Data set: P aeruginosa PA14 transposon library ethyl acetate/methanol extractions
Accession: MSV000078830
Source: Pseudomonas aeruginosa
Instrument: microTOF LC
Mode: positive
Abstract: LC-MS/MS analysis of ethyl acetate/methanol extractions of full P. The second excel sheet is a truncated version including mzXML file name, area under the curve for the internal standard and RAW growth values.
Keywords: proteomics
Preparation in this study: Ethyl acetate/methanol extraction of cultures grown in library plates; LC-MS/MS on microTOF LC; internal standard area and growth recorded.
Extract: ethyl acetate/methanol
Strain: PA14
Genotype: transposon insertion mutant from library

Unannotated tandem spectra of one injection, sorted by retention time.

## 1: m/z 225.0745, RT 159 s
225.0747 12
208.0644 15
207.0562 53
197.0705 8
180.0648 25
179.0614 100
152.0475 10

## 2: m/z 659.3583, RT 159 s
593.2266 4
588.3090 5
543.3115 4
491.2473 10
489.2241 5
472.3145 5
456.1377 4
439.3206 4
391.7098 5
374.2039 7
369.2465 4
345.1878 22
344.1813 100
338.1944 4
334.1859 5
332.1151 6
326.1814 11
317.0842 4
316.1699 10
247.1270 5
246.1399 4
244.1374 4
235.0773 6
229.1510 6
227.1035 58
217.1330 5
213.0915 5
211.1420 11
200.7990 5
199.1126 18
193.0606 4
169.0971 17
151.0838 4
141.1020 17
120.0827 4
116.0659 5

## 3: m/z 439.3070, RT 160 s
326.2112 17
324.2318 8
230.1605 5
229.1570 31
212.1491 11
211.1469 100
184.1543 10
183.1520 93
116.0717 15
86.0955 13
70.0653 10

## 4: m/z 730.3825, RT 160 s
488.2842 9
487.2032 4
391.2351 9
340.1342 19
257.0996 4
245.1682 16
244.1690 100
226.1568 13
218.1397 7
217.1351 30
167.0845 4
147.1138 21
129.1017 4
70.0656 6

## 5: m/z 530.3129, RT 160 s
399.2017 4
393.2126 5
384.2339 5
383.2324 30
302.1574 8
287.1764 4
286.1788 32
274.1522 6
246.1372 4
245.1294 14
230.1572 18
229.1571 100
217.1354 26
183.1532 8
155.0820 33
127.0886 17
120.0806 8

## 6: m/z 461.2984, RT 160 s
406.0683 5
364.2237 16
361.1998 16
360.1933 47
264.1443 21
263.1439 100
251.1526 5
230.1100 5
223.1632 6
217.1341 6
197.1317 17
187.0940 4
169.1365 18
70.0651 9

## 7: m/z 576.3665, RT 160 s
461.2834 5
439.2897 5
433.2877 6
360.1902 8
348.2155 5
327.2010 7
326.2081 32
324.2276 5
319.2214 5
252.1503 9
251.1517 100
229.1596 16
224.1576 12
223.1574 90
213.1529 4
212.1464 4
211.1466 57
206.1329 9
183.1510 57
178.1364 36
116.0715 14
110.0722 15
86.0967 8

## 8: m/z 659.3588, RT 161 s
492.2501 9
491.2525 15
413.2029 5
374.1701 4
346.1838 6
345.1881 18
344.1827 100
316.1641 14
299.1656 5
298.1455 10
245.1269 16
230.1186 7
229.1230 14
228.1061 13
227.1050 33
217.1342 9
199.1084 28
170.0887 5
169.0987 34
141.1039 15
120.0793 8

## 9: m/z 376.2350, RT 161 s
342.0851 7
330.2011 6
312.1774 6
301.1763 8
300.1665 6
296.1604 7
283.1011 4
265.1445 6
263.1389 29
248.1136 5
245.1264 6
233.1041 7
231.1360 6
230.1605 18
229.1565 100
225.0907 8
222.1179 5
211.1882 5
202.1159 6
201.1313 6
200.1021 7
194.0536 8
185.1635 6
184.0723 5
183.1482 6
183.0792 6
171.1294 5
167.0737 10
165.0559 6
155.1295 7
121.0371 10
120.0833 26
115.0859 7
103.0526 4
86.1010 7
84.0435 7

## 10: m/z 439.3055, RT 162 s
327.2119 4
326.2090 18
324.2260 5
230.1600 7
229.1566 35
212.1489 15
211.1456 94
184.1529 9
183.1507 100
116.0710 9
86.0934 8
70.0648 9

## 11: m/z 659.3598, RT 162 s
491.2472 13
374.1714 4
345.1847 16
344.1836 100
316.1661 11
298.1573 5
247.1292 7
245.1285 8
229.1187 11
227.1044 42
217.1345 5
199.1093 21
169.0989 18
141.1033 15
120.0810 7

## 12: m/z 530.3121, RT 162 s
399.2037 4
383.2278 29
302.1525 5
286.1773 20
245.1272 10
230.1597 11
229.1555 100
217.1363 15
155.0802 13
127.0887 18
120.0816 6
70.0637 5

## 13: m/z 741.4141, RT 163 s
724.3834 5
594.3210 14
514.2809 5
513.2919 16
512.2867 57
497.2717 7
485.2895 9
484.2902 44
440.2539 10
399.2035 6
366.2296 7
365.2214 30
358.2012 7
338.2232 11
337.2213 49
330.2236 5
302.1547 15
285.1994 7
284.1401 7
269.1590 6
268.1667 6
252.1389 20
250.1534 4
245.1327 23
241.1747 7
240.1716 9
232.1153 4
231.1185 9
230.1148 100
217.1375 27
213.0867 9
211.1476 5
183.1505 31
156.0892 5
155.0847 34

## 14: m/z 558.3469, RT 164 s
361.1966 17
360.1947 74
264.1437 11
263.1427 100
171.1519 8

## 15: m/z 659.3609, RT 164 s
491.2513 7
345.1865 13
344.1842 100
316.1703 8
298.1578 5
247.1304 9
245.1274 9
229.1212 8
227.1060 29
217.1346 8
199.1091 15
169.0987 23
141.1037 10
120.0810 7

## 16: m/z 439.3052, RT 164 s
360.1770 4
327.2130 11
326.2104 40
324.2267 6
230.1640 7
229.1558 45
213.1508 4
212.1477 10
211.1452 90
184.1520 9
183.1506 100
141.1460 4
140.1407 7
126.0638 5
116.0703 9
86.0966 18
70.0649 19

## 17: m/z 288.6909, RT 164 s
286.2245 4
257.1798 5
251.1515 34
234.1154 5
224.1606 21
223.1564 96
207.1300 7
206.1327 9
194.1357 5
181.1130 9
179.1385 12
178.1343 100
166.1184 5
138.0682 5
136.0809 5
135.0790 4
134.0882 4
131.0719 4
130.0669 4
116.0710 32
111.0708 8
110.0721 95
106.0530 4
95.0578 8
93.0487 7
86.0970 5
81.0438 8
70.0651 15
69.0762 4

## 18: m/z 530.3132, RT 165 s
393.2131 5
384.2304 5
383.2299 17
376.2195 4
302.1528 5
286.1768 15
284.1423 8
230.1609 10
229.1576 100
217.1400 15
156.0845 5
155.0823 30
127.0877 16
120.0813 14

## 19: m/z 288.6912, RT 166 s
251.1524 25
234.1209 5
224.1636 16
223.1576 62
222.1715 4
206.1304 4
189.1019 7
179.1354 10
178.1350 70
161.1079 5
116.0714 16
111.0782 6
110.0725 100
93.0488 5
70.0651 9

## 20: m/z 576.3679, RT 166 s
461.2895 8
439.2918 9
433.2047 4
392.2388 4
337.2096 5
327.2140 5
326.2093 34
324.2345 4
294.1450 4
252.1548 25
251.1526 98
229.1579 13
226.1592 4
224.1616 11
223.1567 100
212.1484 10
211.1451 99
206.1275 11
184.1617 4
183.1503 83
178.1362 25
138.0639 6
116.0698 9
111.0700 4
110.0729 33
70.0623 4

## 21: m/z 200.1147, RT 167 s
197.0838 6
185.0796 25
184.1411 8
184.0766 100
172.9903 5
172.0730 37
171.1040 12
169.0675 8
168.0786 5
166.0643 12
159.0703 66
158.0621 9
156.0833 10
145.0575 10
120.0513 7
118.0654 9
116.0505 9
105.0349 9

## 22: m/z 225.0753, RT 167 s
208.0610 4
207.0559 47
197.0680 8
181.0705 6
180.0665 21
179.0610 100
171.0611 4
170.0583 6
153.0440 5
152.0518 9

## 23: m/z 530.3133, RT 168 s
393.2103 5
384.2278 5
383.2284 15
302.1525 6
286.1758 16
284.1382 6
274.1564 5
245.1295 7
230.1600 16
229.1568 100
217.1371 11
183.1500 5
155.0824 42
127.0876 13
120.0810 18
70.0648 9

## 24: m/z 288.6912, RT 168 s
286.1756 4
252.1578 10
251.1512 29
234.1245 5
224.1570 13
223.1566 85
206.1294 5
193.1303 4
183.1501 5
179.1377 8
178.1355 77
116.0709 22
111.0733 10
110.0721 100
93.0425 4
86.0948 19
83.0619 5
70.0649 13

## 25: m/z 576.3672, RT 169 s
462.2792 4
461.2900 12
439.2925 5
326.2094 29
324.2285 6
252.1484 8
251.1503 71
245.1293 6
230.1576 5
229.1559 21
224.1616 10
223.1565 93
212.1476 12
211.1449 100
206.1330 5
184.1501 6
183.1505 50
178.1382 27
116.0719 5
110.0726 20

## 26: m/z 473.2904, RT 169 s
263.1406 9
247.0483 9
245.1300 10
230.1633 7
229.1558 100
218.1379 5
217.1359 21
120.0785 5
70.0650 11

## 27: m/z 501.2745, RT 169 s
476.2650 20
437.2106 15
399.1956 14
392.1942 17
372.4363 15
365.2175 41
347.2075 14
337.2232 62
318.1426 22
302.1898 17
301.1823 16
261.1228 25
257.1287 15
256.1484 14
252.1388 38
245.1202 25
240.1732 30
233.1302 30
231.1159 22
230.1146 100
229.1025 17
224.1060 14
219.9085 15
217.1334 31
213.0960 26
204.1304 19
183.1513 59
155.0819 82
144.1069 14
141.1005 14
136.0782 53
133.0596 13
128.0900 13
127.0655 15
120.0822 39
70.0668 23

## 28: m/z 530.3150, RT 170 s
302.1520 5
284.1438 5
274.1556 6
230.1600 14
229.1579 100
217.1356 6
183.1491 5
155.0831 40
127.0887 24
120.0816 7
70.0643 5

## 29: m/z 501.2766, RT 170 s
400.2062 6
399.2097 6
390.1746 7
387.2071 13
365.2260 7
338.2262 6
337.2254 26
330.1853 6
329.1962 8
318.1464 7
302.1507 6
301.1897 14
270.1666 7
269.1633 7
268.1690 10
261.1230 21
252.1369 33
245.1266 14
240.1744 19
234.1382 8
233.1281 15
231.1204 13
230.1161 100
229.1008 18
218.1368 5
217.1325 32
213.0908 47
212.1061 8
211.1428 7
204.1432 15
184.0792 22
183.1510 34
155.0816 36
136.0774 15
127.0840 8
70.0640 17

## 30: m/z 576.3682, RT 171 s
523.2487 6
461.2780 16
433.3017 6
387.1931 6
371.2059 5
327.2105 10
326.2116 36
324.2166 5
319.1752 5
270.1576 5
255.1704 5
252.1539 18
251.1534 100
244.1300 5
233.1292 7
229.1499 20
224.1530 9
223.1590 67
218.1260 5
213.1374 5
212.1525 5
211.1457 66
206.1308 10
197.0569 5
184.1540 6
184.0633 5
183.1522 50
178.1343 9
161.1079 5
155.0787 7
138.0660 6
116.0704 13
111.0734 6
110.0705 17
98.0576 7
70.0651 6
